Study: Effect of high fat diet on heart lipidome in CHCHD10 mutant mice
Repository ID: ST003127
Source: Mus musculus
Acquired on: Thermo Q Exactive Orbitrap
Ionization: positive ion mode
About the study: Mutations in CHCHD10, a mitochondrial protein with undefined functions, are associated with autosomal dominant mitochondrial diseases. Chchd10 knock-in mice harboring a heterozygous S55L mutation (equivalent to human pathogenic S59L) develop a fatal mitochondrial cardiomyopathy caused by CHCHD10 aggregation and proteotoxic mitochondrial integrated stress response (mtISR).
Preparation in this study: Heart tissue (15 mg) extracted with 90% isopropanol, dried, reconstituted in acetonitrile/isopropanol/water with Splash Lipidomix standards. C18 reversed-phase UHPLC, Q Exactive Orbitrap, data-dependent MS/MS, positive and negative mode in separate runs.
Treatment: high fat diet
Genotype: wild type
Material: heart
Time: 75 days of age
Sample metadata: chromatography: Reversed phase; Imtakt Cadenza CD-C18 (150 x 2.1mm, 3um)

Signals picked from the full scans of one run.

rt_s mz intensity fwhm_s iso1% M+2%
117 275.866 4.3e5 6 - -
117 440.833 4.1e5 5 - -
117 570.978 4.0e5 6 - -
117 343.853 3.8e5 5 - -
117 386.942 3.6e5 5 - -
117 306.188 3.5e5 25 - -
117 354.994 3.3e5 6 - -
117 277.863 3.2e5 5 - -
117 427.088 3.2e5 5 - -
117 316.055 3.1e5 5 - -
117 321.892 3.1e5 7 - -
117 369.856 3.1e5 5 - -
117 330.072 3.0e5 9 - -
118 511.900 4.2e6 6 8 38
118 332.956 3.8e6 6 - -
118 495.926 3.7e6 5 - -
118 473.944 3.2e6 6 9 22
118 317.029 2.4e6 7 - -
118 366.901 2.1e6 6 - -
118 527.874 2.0e6 6 - -
118 658.897 1.9e6 5 - -
118 457.970 1.7e6 6 - -
118 636.915 1.7e6 6 - -
118 333.003 1.6e6 6 - -
118 674.871 1.6e6 6 - -
118 381.078 1.5e6 8 13 -
118 479.952 1.2e6 6 - -
118 620.941 1.1e6 6 - -
118 389.179 1.1e6 7 - -
118 479.999 1.1e6 6 - -
118 642.923 9.9e5 5 - -
118 497.923 9.8e5 6 - -
118 464.025 9.6e5 5 - -
118 529.872 9.3e5 6 - -
118 676.868 8.9e5 5 - -
118 660.894 8.0e5 3 - -
118 512.025 7.9e5 9 - -
118 316.982 7.5e5 6 - -
118 549.980 7.3e5 7 - -
118 301.055 7.3e5 7 - -
118 585.833 7.0e5 5 - -
118 690.844 6.8e5 5 - -
118 582.985 6.7e5 5 - -
118 783.911 6.7e5 5 - -
118 638.911 6.6e5 5 - -
118 295.000 6.3e5 7 - -
118 432.891 6.3e5 5 - -
118 821.868 6.2e5 3 - -
118 301.102 6.2e5 5 - -
118 799.884 5.9e5 5 - -
118 569.859 5.8e5 5 - -
118 805.893 5.7e5 3 - -
118 282.048 5.7e5 10 - -
118 908.926 5.7e5 5 - -
118 587.830 5.6e5 5 - -
118 528.075 5.5e5 7 - -
118 548.996 5.5e5 5 - -
118 334.952 5.4e5 5 - -
118 745.955 5.3e5 5 - -
118 432.270 5.2e5 5 - -
118 626.995 4.9e5 6 - -
118 622.938 4.8e5 3 - -
118 501.980 4.6e5 6 - -
118 946.881 4.4e5 5 - -
118 491.915 4.4e5 5 - -
118 457.043 4.4e5 6 - -
118 426.069 4.4e5 5 - -
118 263.131 4.3e5 16 - -
118 296.020 4.1e5 8 - -
118 439.069 4.0e5 8 - -
118 642.969 4.0e5 6 - -
118 346.047 4.0e5 7 - -
118 562.999 3.9e5 6 - -
118 692.842 3.9e5 5 - -
118 767.983 3.8e5 5 - -
118 892.952 3.7e5 7 - -
118 620.081 3.6e5 6 - -
118 801.882 3.4e5 6 - -
118 658.037 3.3e5 6 - -
118 511.040 3.3e5 8 - -
118 517.955 3.1e5 6 - -
118 332.028 3.1e5 6 - -
118 326.030 3.0e5 7 - -
118 544.050 3.0e5 5 - -
118 752.009 3.0e5 6 - -
118 319.026 3.0e5 6 - -
118 670.043 3.0e5 5 - -
119 435.988 4.6e6 6 10 20
119 414.006 4.2e6 6 - -
119 451.962 4.0e6 6 7 24
119 291.069 3.9e6 7 14 -
119 523.048 3.5e6 6 14 15
119 398.033 3.5e6 6 - -
119 251.036 3.2e6 7 - -
119 811.032 1.8e6 6 - -
119 576.977 1.7e6 6 - -
119 686.018 1.6e6 6 - -
119 458.017 1.6e6 7 7 -
119 262.165 1.5e6 10 14 -
119 561.003 1.5e6 6 - -
119 442.043 1.4e6 7 - -
119 489.918 1.4e6 6 - -
119 310.974 1.4e6 7 - -
119 848.987 1.3e6 5 - -
119 420.015 1.3e6 6 - -
119 773.076 1.3e6 5 20 27
119 376.051 1.2e6 6 - -
119 723.973 1.1e6 5 15 39
119 326.948 1.1e6 7 - -
119 626.080 1.1e6 6 - -
119 598.959 1.1e6 6 - -
119 701.991 9.7e5 6 - -
119 288.992 9.7e5 6 - -
119 420.061 9.7e5 6 - -
119 344.999 9.6e5 7 - -
119 886.944 9.6e5 5 - -
119 827.006 8.7e5 6 - -
119 692.072 8.6e5 5 - -
119 614.933 8.4e5 5 - -
119 404.087 8.3e5 7 - -
119 652.888 8.2e5 5 - -
119 833.014 8.0e5 5 - -
119 813.028 7.9e5 3 - -
119 474.068 7.8e5 9 - -
119 864.961 7.6e5 6 - -
119 739.948 7.6e5 5 - -
119 422.139 7.2e5 7 - -
119 761.929 7.0e5 5 - -
119 416.003 6.8e5 6 - -
119 329.025 6.5e5 7 - -
119 454.040 6.5e5 6 - -
119 730.028 6.2e5 6 - -
119 605.014 6.1e5 5 - -
119 924.899 6.1e5 5 - -
119 273.018 6.1e5 6 - -
119 870.969 5.9e5 5 - -
119 850.985 5.7e5 6 - -
119 295.047 5.6e5 6 - -
119 578.974 5.6e5 6 - -
119 703.988 5.5e5 3 - -
119 664.036 5.5e5 5 - -
119 583.032 5.3e5 5 - -
119 902.917 5.2e5 6 - -
119 708.000 5.2e5 7 - -
119 410.142 4.7e5 5 - -
119 525.285 4.7e5 6 - -
119 529.102 4.6e5 5 - -
119 567.058 4.6e5 5 - -
119 426.116 4.6e5 6 - -
119 708.046 4.5e5 5 - -
119 545.030 4.4e5 5 - -
119 322.054 4.3e5 6 - -
119 767.936 4.3e5 3 - -
119 888.941 4.1e5 7 - -
119 833.058 4.1e5 6 - -
119 746.002 4.0e5 3 - -
119 415.157 3.9e5 6 - -
119 279.073 3.9e5 5 - -
119 522.120 3.9e5 7 - -
119 400.028 3.8e5 6 - -
119 551.131 3.8e5 5 - -
119 714.053 3.8e5 5 - -
119 795.058 3.8e5 5 - -
119 495.066 3.7e5 7 - -
119 332.096 3.6e5 9 - -
119 688.014 3.6e5 5 - -
119 470.014 3.6e5 7 - -
119 258.064 3.5e5 10 - -
119 904.917 3.5e5 3 - -
119 777.903 3.4e5 6 - -
119 926.898 3.4e5 5 - -
119 599.547 3.3e5 12 - -
119 503.061 3.2e5 5 - -
119 666.113 3.2e5 5 - -
119 654.886 3.2e5 5 - -
120 269.088 3.3e6 8 11 -
120 400.157 2.9e6 9 18 -
120 501.065 1.9e6 6 - -
120 545.076 9.1e5 6 - -
120 575.124 9.1e5 12 - -
120 789.050 9.0e5 5 31 -
120 507.121 7.7e5 5 - -
120 457.301 7.2e5 8 23 -
120 315.142 5.5e5 6 - -
120 438.113 4.8e5 8 - -
120 523.104 4.4e5 7 - -
120 264.143 4.3e5 8 - -
120 644.131 4.2e5 3 - -
120 817.086 3.8e5 5 - -
120 629.313 3.7e5 5 - -
120 648.061 3.5e5 6 - -
120 253.032 3.4e5 7 - -
120 724.097 3.3e5 5 - -
120 682.087 3.3e5 6 - -
120 914.065 3.2e5 5 - -
122 276.180 3.1e6 9 14 -
122 585.287 4.7e5 7 - -
122 608.384 3.4e5 8 - -
122 300.277 3.3e5 13 57 -
123 453.209 1.4e6 7 19 -
123 476.306 1.4e6 7 22 -
123 497.235 1.2e6 7 22 -
123 520.332 8.3e5 8 27 -
123 541.262 7.7e5 7 - -
123 564.358 5.7e5 8 30 -
123 269.100 3.6e5 8 - -
124 409.183 2.0e6 7 17 5
124 432.281 1.5e6 7 20 -
124 388.253 1.3e6 8 19 -
124 302.196 8.7e5 8 - -
124 371.227 4.2e5 7 - -
124 443.082 3.2e5 7 - -
125 365.157 2.1e6 7 14 5
125 344.227 1.3e6 7 20 -
125 321.131 1.1e6 7 12 -
125 300.201 5.8e5 7 - -
125 277.104 5.7e5 7 - -
125 258.170 4.4e5 9 - -
126 258.074 5.7e5 8 - -
126 283.175 3.1e5 7 - -
127 298.097 9.1e5 8 11 7
129 361.139 3.8e5 9 23 -
130 317.093 4.5e5 8 13 11
131 359.103 1.4e6 8 13 8
131 298.201 3.1e5 7 21 -
132 330.227 4.9e5 8 20 -
132 602.374 3.4e5 8 32 -
133 286.201 1.3e6 8 14 -
133 310.201 6.1e5 8 16 -
133 558.348 4.1e5 7 26 -
135 514.322 3.0e5 8 32 -
139 1047.769 1.1e6 6 - -
139 542.353 3.1e5 7 26 -
141 1047.969 8.6e5 6 - -
141 1048.170 8.0e5 6 - -
141 1047.568 6.8e5 6 41 -
141 1048.371 4.4e5 6 - -
141 944.524 4.2e5 7 12 -
141 1123.404 3.0e5 7 - -
143 744.510 3.0e5 12 48 12
149 399.144 6.7e5 66 - -
151 358.258 2.5e6 11 21 2
154 314.232 1.2e6 10 17 3
165 493.375 3.3e5 10 29 -
166 392.254 3.7e5 10 22 -
166 408.249 3.4e5 10 25 -
167 495.354 3.9e5 10 26 -
167 394.233 3.2e5 10 26 -
169 384.274 1.3e6 10 23 3
169 478.197 4.2e5 16 35 -
177 368.279 8.2e5 10 23 2
192 583.255 9.5e5 7 37 -
192 391.284 3.0e5 188 - -
193 342.263 2.3e6 9 - -
193 416.258 1.6e6 6 - -
197 419.301 1.3e6 7 - -
197 366.263 1.1e6 5 - -
197 852.630 1.0e6 9 - -
197 434.312 5.5e5 12 - -
198 394.269 4.3e6 9 21 -
198 414.214 3.5e6 9 27 -
198 789.466 2.8e6 8 45 -
198 435.332 2.4e6 8 - -
198 773.491 2.2e6 8 51 -
198 398.240 1.3e6 11 - -
198 491.395 1.2e6 8 - -
198 507.328 4.1e5 11 - -
199 327.007 1.6e6 7 - -
199 505.410 9.4e5 11 - -
199 291.192 4.8e5 9 - -
200 329.004 1.7e6 9 - -
205 412.305 6.1e6 11 24 2
207 460.268 5.8e6 8 29 5
207 432.237 4.9e6 8 25 5
207 453.167 1.9e6 8 26 6
207 459.248 5.1e5 8 31 -
207 502.315 4.9e5 10 50 -
207 488.299 3.5e5 7 - -
209 344.279 8.1e5 10 27 -
209 516.331 3.7e5 7 26 -
209 546.280 3.5e5 7 42 -
210 372.319 5.4e5 272 - -
210 570.317 3.9e5 10 - -
212 583.254 3.0e6 11 39 10
212 371.036 3.5e5 65 - -
215 343.295 4.4e5 8 17 -
216 390.274 4.0e5 10 - -
217 302.214 5.5e5 10 25 10
221 288.253 1.0e6 9 17 -
226 387.193 1.5e6 9 21 3
226 432.251 5.5e5 10 24 -
226 425.148 4.7e5 9 21 -
235 370.295 7.4e5 11 21 -
235 563.255 3.5e5 11 31 -
238 585.297 3.3e5 9 28 -
239 429.266 3.5e5 10 - -
240 539.255 4.2e5 11 30 -
243 368.279 2.2e6 10 22 2
249 392.254 2.5e6 10 23 2
249 493.374 1.7e6 10 31 5
249 396.310 5.6e5 10 23 2
249 479.359 4.4e5 10 26 5
256 583.255 1.2e6 9 35 9
257 385.273 4.0e5 12 30 -
259 570.282 2.7e6 9 33 7
259 478.321 1.8e6 10 37 6
259 592.264 4.0e5 9 30 6
259 766.522 3.1e5 9 45 11
260 566.324 1.0e6 10 33 7
262 370.295 4.6e6 11 22 3
265 542.324 4.6e5 11 38 7
267 361.273 6.4e6 8 26 3
267 621.303 4.8e6 8 32 7
267 643.285 2.7e6 8 30 7
267 603.292 1.9e6 8 33 8
267 464.337 1.2e6 10 28 4
267 638.329 9.6e5 8 41 7
267 665.267 6.9e5 8 29 6
267 659.255 6.2e5 8 34 13
267 280.263 5.4e5 8 24 -
268 298.274 3.8e5 8 21 -
270 437.373 3.5e5 8 31 -
274 337.273 7.6e5 10 22 2
274 597.304 3.6e5 10 32 8
282 372.310 3.0e6 9 23 3
282 468.308 8.4e5 9 28 5
283 468.368 3.5e5 9 29 -
286 518.324 3.3e6 10 28 6
286 288.253 1.8e6 9 17 2
286 310.235 5.9e5 9 18 -
287 396.311 3.3e6 10 24 4
296 565.270 1.5e6 12 42 -
296 587.252 3.1e5 7 - -
297 466.352 7.9e5 16 - -
297 668.493 6.1e5 10 40 -
298 337.273 1.5e6 8 21 -
298 472.341 7.6e5 9 33 -
298 490.290 3.9e5 11 - -
299 494.323 2.3e6 9 - -
299 550.328 2.1e6 9 33 -
299 509.287 4.6e5 8 25 -
299 690.244 3.8e5 6 - -
299 704.262 3.7e5 12 - -
300 468.308 5.2e6 8 28 -
300 1173.625 1.0e6 6 64 -
300 587.313 7.4e5 6 66 -
300 658.308 6.9e5 10 52 -
300 623.317 5.7e5 7 - -
301 652.292 9.7e5 10 41 -
301 873.985 7.0e5 5 - -
301 710.277 6.8e5 12 - -
301 363.288 6.5e5 9 20 -
301 844.597 5.8e5 8 - -
301 670.262 5.1e5 7 - -
301 723.444 5.0e5 7 - -
301 688.296 4.9e5 6 - -
303 422.326 2.6e6 9 28 4
303 699.408 9.2e5 7 35 -
303 800.571 8.0e5 9 52 -
303 675.299 6.6e5 9 44 -
303 460.363 5.2e5 11 - -
303 667.256 4.0e5 7 44 -
304 398.326 2.5e6 9 28 -
304 983.667 5.5e5 5 - -
304 691.273 4.5e5 9 - -
306 806.568 1.8e6 5 48 -
306 810.599 1.7e6 5 50 28
306 786.599 1.2e6 9 69 -
306 782.568 1.1e6 7 36 -
306 760.584 1.0e6 6 40 -
306 393.285 1.0e6 8 - -
306 834.598 9.0e5 8 66 -
306 788.613 8.8e5 5 - -
306 758.568 7.3e5 14 41 -
306 830.568 7.0e5 6 - -
306 784.582 4.4e5 5 - -
306 388.251 3.3e5 6 - -
308 756.545 1.4e6 9 - -
308 572.296 4.2e5 7 - -
308 332.330 3.6e5 8 30 -
311 446.325 4.6e5 9 - -
312 712.519 2.0e6 8 45 9
312 340.320 5.4e5 7 - -
313 1135.670 2.1e6 6 60 29
313 1133.651 1.3e6 7 52 -
313 509.286 8.4e5 8 - -
313 491.276 5.1e5 6 - -
313 798.555 3.4e5 13 - -
313 572.353 3.0e5 7 - -
314 1091.605 4.4e6 7 69 -
314 1093.622 3.7e6 7 51 26
314 1073.559 2.0e6 7 59 26
314 1115.605 1.6e6 7 64 37
314 1109.652 1.5e6 7 55 -
314 1107.576 8.9e5 7 49 -
314 675.407 7.2e5 7 40 -
314 545.307 6.5e5 8 - -
314 754.530 5.1e5 8 65 -
314 580.212 4.4e5 7 - -
314 699.409 3.8e5 8 - -
